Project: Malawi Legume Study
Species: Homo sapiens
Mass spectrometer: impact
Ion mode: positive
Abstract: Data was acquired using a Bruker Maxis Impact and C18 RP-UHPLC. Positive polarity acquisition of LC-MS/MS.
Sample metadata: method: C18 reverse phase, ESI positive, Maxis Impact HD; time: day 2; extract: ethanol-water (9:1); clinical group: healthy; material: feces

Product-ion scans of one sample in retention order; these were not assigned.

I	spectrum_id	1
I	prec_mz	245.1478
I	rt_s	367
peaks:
85.103: 18; 112.047: 5; 118.922: 5; 120.936: 5; 124.082: 8; 154.937: 16; 172.947: 7; 198.058: 7;
198.970: 6; 203.189: 8; 204.139: 6; 217.200: 5; 219.033: 6; 221.202: 16; 243.248: 7; 243.291: 12;
245.147: 100

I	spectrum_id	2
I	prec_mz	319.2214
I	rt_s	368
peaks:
81.068: 11; 84.076: 3; 95.080: 4; 129.063: 5; 135.120: 5; 145.096: 6; 147.079: 3; 149.052: 5;
151.059: 3; 215.990: 4; 225.107: 3; 231.103: 6; 238.167: 5; 241.044: 7; 253.137: 4; 275.151: 33;
283.713: 6; 285.999: 4; 286.176: 3; 290.113: 7; 293.159: 8; 301.138: 5; 303.229: 7; 311.164: 4;
317.204: 17; 319.223: 100

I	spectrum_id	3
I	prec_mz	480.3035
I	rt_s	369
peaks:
155.009: 5; 178.064: 5; 189.113: 8; 202.129: 6; 217.054: 6; 217.074: 7; 217.151: 7; 247.254: 5;
282.126: 10; 288.132: 6; 295.281: 6; 308.289: 16; 339.288: 100; 340.290: 29; 357.227: 7; 358.444: 6;
368.741: 7; 390.038: 5; 407.200: 5; 419.265: 11; 421.211: 8; 425.345: 6; 453.316: 6; 462.294: 20;
477.295: 7; 478.240: 7; 478.424: 7; 480.308: 49

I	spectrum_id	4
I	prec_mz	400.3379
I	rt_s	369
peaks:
82.073: 4; 85.028: 21; 115.073: 4; 123.121: 6; 125.128: 4; 136.933: 5; 141.989: 3; 144.098: 4;
163.153: 5; 166.085: 3; 168.021: 3; 177.031: 3; 185.950: 3; 217.194: 4; 244.025: 4; 268.114: 5;
311.161: 4; 315.219: 4; 317.084: 3; 319.143: 3; 339.198: 3; 339.222: 3; 341.271: 5; 375.652: 5;
385.248: 4; 398.265: 6; 398.324: 40; 400.339: 100

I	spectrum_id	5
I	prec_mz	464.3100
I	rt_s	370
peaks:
76.065: 7; 97.065: 7; 137.097: 9; 140.052: 8; 143.113: 11; 171.967: 8; 172.108: 7; 193.072: 8;
201.129: 8; 233.220: 7; 242.956: 9; 277.092: 10; 292.298: 11; 294.316: 14; 301.167: 10; 313.101: 7;
325.271: 15; 337.165: 9; 353.208: 10; 376.135: 8; 391.184: 9; 396.221: 9; 405.176: 8; 422.366: 9;
432.822: 9; 447.401: 15; 462.293: 21; 464.309: 100

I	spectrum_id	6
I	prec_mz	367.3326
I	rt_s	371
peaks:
93.064: 8; 95.086: 15; 109.099: 14; 111.116: 8; 121.071: 8; 121.101: 14; 130.062: 11; 133.100: 11;
139.089: 8; 147.117: 12; 149.131: 22; 159.117: 10; 165.166: 7; 187.148: 12; 203.175: 14; 205.820: 11;
215.179: 13; 217.187: 8; 243.212: 10; 255.211: 11; 257.226: 17; 269.226: 9; 277.113: 10; 285.265: 7;
286.162: 10; 365.283: 7; 365.342: 11; 367.333: 100

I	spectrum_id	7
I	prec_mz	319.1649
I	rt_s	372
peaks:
95.975: 12; 123.118: 6; 149.109: 7; 154.937: 6; 159.121: 7; 179.175: 8; 184.966: 8; 187.144: 8;
228.975: 7; 237.111: 6; 239.147: 8; 247.206: 6; 259.038: 6; 276.115: 9; 279.104: 6; 287.107: 5;
296.109: 5; 297.017: 11; 301.677: 13; 303.230: 6; 315.270: 6; 317.160: 8; 317.213: 16; 319.165: 100

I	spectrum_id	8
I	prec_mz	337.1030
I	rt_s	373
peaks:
82.941: 3; 107.068: 2; 133.099: 4; 141.168: 3; 154.934: 4; 159.123: 5; 171.119: 3; 178.933: 2;
179.088: 3; 190.094: 4; 190.971: 3; 197.983: 2; 218.271: 4; 252.112: 3; 291.968: 3; 293.130: 2;
306.124: 3; 310.130: 3; 316.982: 3; 317.247: 3; 319.199: 3; 319.313: 14; 320.311: 5; 334.865: 2;
335.180: 5; 337.103: 100

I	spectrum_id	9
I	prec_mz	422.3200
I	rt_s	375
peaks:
85.028: 100; 87.038: 25; 95.082: 25; 97.106: 29; 139.103: 25; 148.100: 23; 177.070: 25; 181.162: 23;
195.970: 29; 204.187: 24; 211.105: 23; 217.119: 26; 263.250: 34; 267.144: 36; 271.129: 30; 294.269: 24;
299.088: 29; 338.301: 27; 347.034: 24; 377.191: 34; 402.208: 30; 403.274: 25; 404.398: 32; 405.143: 28;
418.720: 25; 420.316: 82; 420.386: 47; 420.767: 30

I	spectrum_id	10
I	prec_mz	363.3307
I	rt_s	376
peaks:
109.100: 2; 117.059: 4; 137.102: 3; 146.101: 3; 149.107: 53; 150.109: 10; 156.004: 3; 185.062: 3;
270.185: 4; 275.154: 2; 279.275: 3; 307.119: 3; 320.110: 3; 322.024: 3; 324.228: 3; 324.968: 3;
327.173: 3; 333.328: 2; 340.654: 3; 342.742: 3; 345.325: 94; 346.295: 6; 346.327: 16; 346.393: 5;
351.133: 6; 356.726: 3; 361.147: 3; 363.335: 100

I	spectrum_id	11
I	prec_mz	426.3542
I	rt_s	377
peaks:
83.082: 7; 85.026: 35; 86.029: 15; 95.089: 5; 115.063: 6; 124.033: 4; 135.113: 5; 136.123: 5;
144.101: 10; 252.269: 7; 253.081: 5; 303.184: 7; 310.185: 5; 321.211: 20; 323.220: 4; 339.213: 23;
340.224: 8; 342.224: 5; 342.302: 4; 357.231: 45; 359.268: 5; 365.182: 6; 365.267: 5; 375.234: 17;
393.331: 4; 424.245: 9; 424.337: 100; 426.355: 98

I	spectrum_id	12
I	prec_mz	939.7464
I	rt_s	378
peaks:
321.208: 9; 322.213: 2; 339.219: 40; 340.222: 8; 341.220: 1; 345.236: 21; 346.239: 2; 357.229: 45;
358.233: 10; 359.235: 1; 375.240: 19; 376.244: 4; 639.483: 100; 640.486: 41; 641.487: 11; 642.490: 2;
643.477: 2; 645.498: 1

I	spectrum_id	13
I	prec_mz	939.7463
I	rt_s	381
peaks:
321.209: 9; 322.211: 2; 339.219: 42; 340.222: 8; 341.225: 2; 345.236: 17; 357.229: 47; 358.233: 10;
359.233: 1; 375.240: 20; 376.243: 3; 639.483: 100; 640.487: 42; 641.487: 9; 642.492: 1; 643.479: 1;
645.499: 2

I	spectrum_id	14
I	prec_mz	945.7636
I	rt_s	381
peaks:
321.210: 2; 322.214: 2; 339.220: 9; 340.222: 3; 341.222: 2; 343.213: 3; 345.236: 100; 346.239: 17;
347.239: 1; 357.230: 8; 358.235: 5; 359.235: 1; 361.219: 1; 375.239: 6; 376.240: 2; 639.481: 12;
640.484: 14; 641.486: 14; 642.484: 4; 643.474: 5; 644.474: 3; 645.501: 24; 646.502: 10; 647.512: 2

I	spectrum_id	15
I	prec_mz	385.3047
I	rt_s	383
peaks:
84.081: 66; 85.027: 50; 99.073: 41; 109.098: 46; 123.039: 46; 123.117: 91; 135.112: 100; 136.122: 99;
139.113: 46; 147.121: 47; 148.061: 41; 151.112: 41; 165.159: 49; 175.147: 59; 189.120: 39; 197.101: 47;
229.197: 90; 233.190: 60; 260.227: 40; 303.198: 41; 321.208: 64; 323.259: 56; 332.738: 41; 339.215: 46;
345.238: 60; 357.232: 60; 367.332: 76; 379.227: 46

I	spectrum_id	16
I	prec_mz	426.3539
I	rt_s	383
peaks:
85.028: 29; 87.032: 2; 98.982: 2; 101.057: 2; 107.088: 2; 125.074: 3; 125.091: 2; 133.077: 3;
144.102: 2; 157.120: 2; 189.123: 2; 237.039: 2; 239.148: 9; 247.236: 3; 251.132: 2; 297.207: 3;
321.213: 5; 339.223: 8; 343.995: 3; 357.233: 8; 358.245: 4; 375.235: 4; 384.237: 2; 404.179: 3;
406.303: 3; 407.341: 2; 424.342: 27; 426.355: 100

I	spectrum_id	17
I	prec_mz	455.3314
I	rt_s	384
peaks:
82.942: 6; 111.116: 6; 113.061: 9; 123.120: 7; 165.086: 6; 198.048: 14; 205.123: 6; 216.067: 6;
231.137: 7; 233.031: 6; 283.281: 7; 313.269: 44; 314.274: 16; 320.044: 6; 339.216: 9; 360.307: 7;
375.237: 6; 381.184: 7; 396.238: 8; 415.241: 10; 429.223: 6; 434.303: 7; 436.275: 9; 452.377: 8;
453.185: 7; 453.302: 22; 453.784: 6; 455.327: 100

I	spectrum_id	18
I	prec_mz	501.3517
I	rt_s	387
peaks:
120.965: 5; 130.041: 9; 163.153: 9; 181.016: 5; 195.000: 5; 195.012: 8; 219.009: 7; 220.939: 9;
240.176: 9; 244.091: 7; 258.140: 7; 261.049: 6; 334.370: 6; 339.214: 10; 339.298: 5; 386.211: 8;
394.229: 5; 409.284: 5; 427.141: 5; 442.876: 6; 451.161: 6; 459.207: 7; 459.248: 14; 461.730: 8;
462.232: 8; 483.256: 6; 489.312: 7; 501.354: 100

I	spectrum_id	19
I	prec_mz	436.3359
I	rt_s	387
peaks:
84.080: 10; 117.000: 12; 148.058: 10; 154.063: 9; 155.006: 18; 168.039: 10; 198.040: 10; 198.064: 12;
239.001: 10; 266.285: 100; 267.286: 33; 284.297: 36; 303.105: 9; 311.150: 10; 316.168: 13; 318.277: 11;
319.311: 18; 338.258: 9; 343.071: 8; 355.164: 13; 359.251: 9; 364.262: 15; 367.198: 11; 417.230: 11;
419.325: 8; 420.285: 32; 434.419: 13; 436.333: 35

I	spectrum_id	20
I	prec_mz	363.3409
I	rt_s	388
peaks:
147.091: 3; 149.108: 70; 150.112: 19; 155.913: 3; 163.124: 8; 177.141: 3; 183.102: 3; 187.148: 3;
215.138: 3; 216.006: 3; 226.243: 3; 227.143: 3; 251.205: 3; 271.103: 4; 309.756: 3; 333.007: 3;
341.247: 3; 343.125: 3; 343.315: 3; 345.235: 6; 345.273: 3; 345.324: 78; 346.324: 28; 347.318: 3;
359.215: 3; 361.236: 5; 361.319: 5; 363.337: 100

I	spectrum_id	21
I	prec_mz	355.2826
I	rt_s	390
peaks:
90.056: 6; 94.038: 6; 187.079: 6; 197.996: 8; 202.116: 4; 229.210: 5; 239.010: 4; 265.248: 6;
272.097: 5; 277.178: 6; 290.902: 5; 295.273: 5; 297.175: 5; 299.181: 7; 303.189: 4; 306.074: 5;
314.295: 5; 316.929: 5; 318.195: 4; 331.299: 15; 335.188: 6; 335.340: 6; 343.876: 4; 346.797: 4;
349.280: 7; 353.265: 9; 353.306: 7; 355.281: 100

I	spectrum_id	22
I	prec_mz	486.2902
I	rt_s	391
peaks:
81.072: 15; 104.105: 11; 120.968: 8; 162.112: 33; 182.150: 11; 196.007: 13; 225.135: 11; 273.103: 10;
299.252: 14; 300.252: 12; 313.293: 14; 318.205: 9; 322.856: 10; 324.160: 13; 359.015: 11; 400.824: 10;
405.180: 8; 425.237: 10; 431.208: 8; 443.248: 54; 443.998: 9; 451.175: 11; 466.223: 9; 470.417: 9;
483.332: 11; 483.370: 9; 484.255: 16; 486.292: 100

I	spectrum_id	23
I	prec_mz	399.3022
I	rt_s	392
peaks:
84.078: 5; 85.028: 100; 90.043: 5; 95.085: 5; 99.986: 4; 109.097: 6; 144.099: 6; 145.101: 7;
147.115: 6; 149.990: 6; 162.090: 6; 176.979: 6; 199.152: 7; 208.059: 5; 229.896: 5; 232.887: 4;
239.246: 6; 251.087: 6; 296.298: 6; 299.123: 5; 341.268: 13; 365.265: 6; 377.874: 5; 380.323: 6;
383.006: 5; 392.162: 6; 397.342: 6; 397.389: 6

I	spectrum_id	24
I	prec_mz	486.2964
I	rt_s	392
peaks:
106.052: 5; 120.965: 6; 149.127: 5; 162.111: 10; 166.085: 5; 202.000: 7; 209.138: 5; 215.031: 5;
242.283: 5; 281.298: 5; 294.956: 6; 299.245: 7; 300.263: 8; 313.265: 9; 336.124: 6; 336.245: 5;
350.887: 7; 367.112: 6; 425.242: 12; 443.159: 7; 443.194: 7; 443.249: 21; 444.252: 19; 445.261: 9;
463.163: 6; 483.295: 6; 484.295: 6; 486.294: 100

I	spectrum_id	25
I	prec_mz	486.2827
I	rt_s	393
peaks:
88.042: 21; 89.059: 14; 120.963: 16; 122.029: 17; 162.111: 23; 169.907: 13; 170.991: 14; 175.147: 13;
176.993: 63; 177.985: 14; 299.255: 38; 313.202: 22; 334.011: 19; 342.305: 18; 355.272: 14; 365.314: 15;
370.919: 18; 410.855: 22; 425.247: 19; 431.391: 15; 438.872: 17; 441.298: 15; 443.181: 28; 443.254: 100;
447.266: 14; 448.271: 14; 464.227: 15; 483.265: 27

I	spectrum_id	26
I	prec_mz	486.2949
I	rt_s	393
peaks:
90.974: 14; 118.043: 13; 120.962: 21; 129.067: 13; 154.989: 16; 161.922: 28; 162.112: 19; 176.986: 46;
270.243: 19; 313.268: 24; 342.304: 25; 356.963: 17; 364.244: 13; 398.256: 21; 404.323: 19; 425.242: 19;
426.243: 15; 429.253: 16; 438.303: 23; 443.257: 62; 444.250: 27; 445.243: 18; 449.215: 16; 461.910: 21;
483.362: 13; 484.179: 16; 484.448: 16; 486.290: 100

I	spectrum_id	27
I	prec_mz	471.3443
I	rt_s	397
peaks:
151.145: 4; 151.977: 5; 152.892: 4; 183.099: 4; 200.950: 4; 207.003: 4; 233.129: 5; 246.976: 5;
254.010: 4; 259.027: 6; 270.159: 6; 285.209: 5; 309.217: 4; 314.198: 4; 327.283: 4; 334.186: 3;
405.193: 6; 428.937: 4; 429.219: 4; 430.345: 5; 435.973: 3; 454.988: 4; 462.809: 5; 465.755: 7;
468.310: 6; 471.342: 100

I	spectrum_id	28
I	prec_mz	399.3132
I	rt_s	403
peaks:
83.048: 2; 85.030: 6; 95.090: 2; 115.074: 1; 121.100: 1; 136.075: 1; 144.100: 1; 157.098: 1;
161.128: 1; 162.135: 1; 163.134: 1; 168.991: 1; 176.154: 1; 187.145: 2; 189.131: 1; 197.151: 3;
201.170: 3; 240.186: 2; 311.278: 1; 312.262: 1; 339.247: 1; 341.266: 2; 367.999: 1; 368.750: 2;
375.163: 2; 381.314: 1; 397.402: 1; 399.309: 100

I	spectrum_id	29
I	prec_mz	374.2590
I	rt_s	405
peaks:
81.070: 12; 85.026: 10; 107.085: 6; 111.084: 6; 121.074: 8; 123.115: 6; 133.081: 8; 149.010: 7;
149.081: 10; 149.106: 54; 150.117: 7; 159.120: 7; 163.123: 6; 175.125: 6; 175.146: 7; 191.013: 6;
195.126: 10; 205.989: 8; 206.113: 7; 245.228: 5; 337.210: 7; 337.271: 14; 338.211: 10; 355.267: 20;
359.280: 6; 359.340: 100; 372.312: 18; 374.256: 28

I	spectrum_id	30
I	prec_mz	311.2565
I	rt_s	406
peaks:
76.036: 9; 81.067: 7; 96.078: 5; 116.964: 6; 121.989: 8; 128.116: 7; 148.006: 6; 157.096: 7;
174.993: 7; 177.123: 7; 209.973: 6; 210.957: 6; 234.958: 8; 239.239: 5; 252.163: 6; 268.299: 13;
277.173: 10; 289.167: 6; 309.134: 6; 309.162: 5; 309.197: 7; 309.248: 17; 309.280: 6; 309.320: 5;
311.257: 100

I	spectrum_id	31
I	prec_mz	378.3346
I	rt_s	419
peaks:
101.020: 4; 118.087: 6; 123.093: 3; 133.059: 3; 133.086: 3; 149.108: 45; 150.113: 5; 163.125: 8;
166.081: 4; 177.139: 3; 193.979: 4; 195.130: 4; 219.186: 3; 223.152: 4; 280.092: 3; 289.263: 2;
311.196: 13; 315.211: 3; 337.104: 4; 354.043: 3; 358.432: 2; 358.851: 3; 359.285: 4; 359.342: 100;
360.347: 23; 360.861: 3; 361.353: 9; 378.339: 70

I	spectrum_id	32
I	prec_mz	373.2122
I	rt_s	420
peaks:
85.030: 10; 97.098: 4; 126.092: 3; 132.069: 5; 142.019: 7; 146.101: 3; 149.112: 6; 149.138: 4;
166.061: 6; 173.133: 3; 201.049: 5; 201.117: 6; 201.154: 4; 218.123: 3; 245.164: 6; 257.140: 4;
259.171: 4; 273.200: 3; 287.072: 3; 288.862: 5; 304.236: 4; 313.053: 2; 313.231: 4; 331.221: 3;
335.234: 4; 359.344: 4; 371.271: 9; 373.210: 100

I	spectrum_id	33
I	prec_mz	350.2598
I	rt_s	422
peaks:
83.083: 7; 85.104: 6; 95.088: 13; 109.104: 13; 112.029: 6; 131.001: 20; 149.015: 6; 151.098: 6;
166.086: 5; 167.027: 9; 169.200: 5; 184.085: 6; 221.157: 5; 223.050: 16; 231.143: 10; 239.243: 10;
240.240: 8; 313.201: 7; 313.274: 49; 314.272: 8; 328.727: 7; 329.254: 6; 331.219: 38; 331.275: 6;
332.221: 8; 333.290: 5; 340.203: 6; 350.260: 100

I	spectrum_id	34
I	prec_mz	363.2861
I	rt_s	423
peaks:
77.061: 5; 125.019: 16; 131.002: 9; 149.110: 7; 150.116: 10; 155.178: 8; 179.037: 8; 201.138: 6;
205.130: 7; 217.167: 8; 220.135: 7; 223.055: 11; 226.955: 9; 263.114: 9; 293.289: 7; 295.108: 8;
299.186: 10; 305.173: 6; 317.200: 8; 335.313: 7; 339.219: 6; 345.325: 18; 347.289: 8; 361.276: 14;
361.323: 8; 361.673: 8; 363.283: 100

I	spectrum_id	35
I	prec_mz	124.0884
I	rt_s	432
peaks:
123.074: 6; 123.094: 12; 124.087: 100

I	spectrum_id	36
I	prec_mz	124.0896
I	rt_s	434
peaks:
80.058: 4; 115.704: 5; 124.087: 100

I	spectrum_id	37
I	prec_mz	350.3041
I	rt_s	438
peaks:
123.082: 6; 135.057: 4; 154.115: 5; 179.105: 5; 184.076: 6; 207.182: 5; 228.052: 4; 229.990: 7;
254.149: 4; 297.143: 4; 342.813: 5; 348.265: 4; 348.353: 6; 350.304: 100

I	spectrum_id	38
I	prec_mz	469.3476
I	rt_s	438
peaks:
115.054: 7; 129.095: 8; 129.887: 7; 144.078: 11; 146.062: 8; 159.091: 51; 160.100: 10; 161.137: 8;
165.025: 7; 166.095: 8; 188.073: 100; 189.072: 20; 189.165: 7; 205.098: 45; 235.971: 7; 287.196: 7;
294.317: 36; 295.318: 15; 312.307: 7; 327.279: 7; 422.358: 7; 423.295: 8; 423.334: 8; 466.220: 7;
466.324: 25; 467.339: 17; 467.544: 7; 469.344: 28

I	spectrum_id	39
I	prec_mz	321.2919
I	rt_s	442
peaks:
90.971: 7; 121.074: 6; 122.084: 5; 135.091: 5; 139.087: 9; 147.093: 4; 172.965: 11; 184.897: 5;
191.144: 5; 207.172: 5; 234.218: 5; 235.219: 4; 238.119: 7; 251.073: 7; 259.210: 4; 261.160: 5;
271.175: 6; 283.103: 5; 303.246: 13; 303.280: 7; 304.292: 6; 310.119: 4; 319.127: 5; 319.169: 8;
319.226: 4; 321.292: 100

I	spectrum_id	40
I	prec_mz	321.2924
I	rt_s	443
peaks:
121.077: 4; 134.083: 5; 135.002: 7; 139.087: 13; 149.100: 7; 151.091: 8; 175.127: 5; 178.140: 4;
184.890: 9; 214.114: 4; 221.076: 5; 234.099: 8; 265.132: 4; 286.259: 4; 292.016: 6; 303.278: 22;
304.302: 8; 305.290: 6; 319.206: 5; 321.293: 100

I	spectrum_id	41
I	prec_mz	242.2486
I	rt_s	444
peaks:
82.066: 5; 83.086: 6; 84.080: 7; 97.101: 7; 132.077: 6; 147.901: 6; 165.114: 5; 177.169: 4;
219.203: 4; 242.251: 100

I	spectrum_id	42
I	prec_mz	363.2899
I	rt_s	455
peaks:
123.034: 2; 136.098: 3; 149.015: 2; 187.005: 2; 187.092: 2; 192.886: 3; 195.127: 3; 201.132: 2;
271.241: 3; 280.188: 3; 280.992: 3; 319.224: 3; 328.113: 3; 339.213: 3; 346.208: 2; 347.303: 3;
357.234: 6; 361.113: 4; 361.195: 2; 361.354: 5; 363.291: 100

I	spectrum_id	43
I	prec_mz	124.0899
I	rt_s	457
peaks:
83.060: 5; 84.048: 7; 84.060: 6; 84.944: 4; 100.950: 4; 107.062: 4; 124.089: 100

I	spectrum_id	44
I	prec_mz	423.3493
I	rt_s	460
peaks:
84.080: 6; 85.029: 6; 98.072: 8; 104.019: 7; 123.118: 5; 125.018: 7; 125.062: 4; 140.064: 6;
154.967: 4; 221.162: 4; 251.233: 4; 252.275: 6; 258.176: 5; 291.284: 5; 295.979: 4; 300.131: 7;
335.302: 6; 381.193: 3; 391.294: 4; 407.319: 4; 408.252: 11; 408.395: 4; 421.303: 8; 423.347: 100

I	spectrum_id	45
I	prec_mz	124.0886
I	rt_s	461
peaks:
107.060: 2; 115.966: 2; 116.973: 3; 124.089: 100

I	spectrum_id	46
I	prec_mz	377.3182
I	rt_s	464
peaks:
122.084: 8; 149.111: 4; 150.066: 3; 169.084: 4; 180.087: 4; 184.883: 6; 195.120: 5; 252.080: 4;
263.947: 5; 279.192: 4; 309.947: 4; 310.842: 4; 318.299: 4; 334.328: 3; 341.287: 4; 359.301: 11;
360.305: 7; 361.332: 3; 364.204: 5; 377.316: 100

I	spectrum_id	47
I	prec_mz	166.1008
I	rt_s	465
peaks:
83.061: 17; 124.088: 81; 125.068: 8; 125.092: 9; 150.066: 13; 152.011: 8; 166.098: 100

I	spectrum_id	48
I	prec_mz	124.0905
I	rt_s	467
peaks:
116.978: 2; 124.087: 100

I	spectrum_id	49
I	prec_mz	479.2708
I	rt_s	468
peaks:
89.007: 8; 98.984: 8; 109.105: 11; 153.125: 5; 166.099: 7; 204.147: 5; 233.097: 8; 241.220: 6;
299.975: 6; 308.107: 10; 335.153: 6; 348.879: 8; 379.200: 7; 441.365: 8; 459.244: 6; 460.200: 5;
476.298: 11; 476.362: 6; 477.213: 8; 479.269: 100

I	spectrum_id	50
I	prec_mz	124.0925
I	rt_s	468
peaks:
84.059: 25; 107.061: 41; 115.958: 100; 116.971: 26

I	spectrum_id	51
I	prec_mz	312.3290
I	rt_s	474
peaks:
88.074: 7; 105.010: 12; 126.062: 6; 149.058: 5; 149.132: 6; 162.959: 10; 237.114: 7; 239.150: 7;
242.846: 14; 254.104: 6; 254.138: 6; 292.335: 6; 312.330: 100
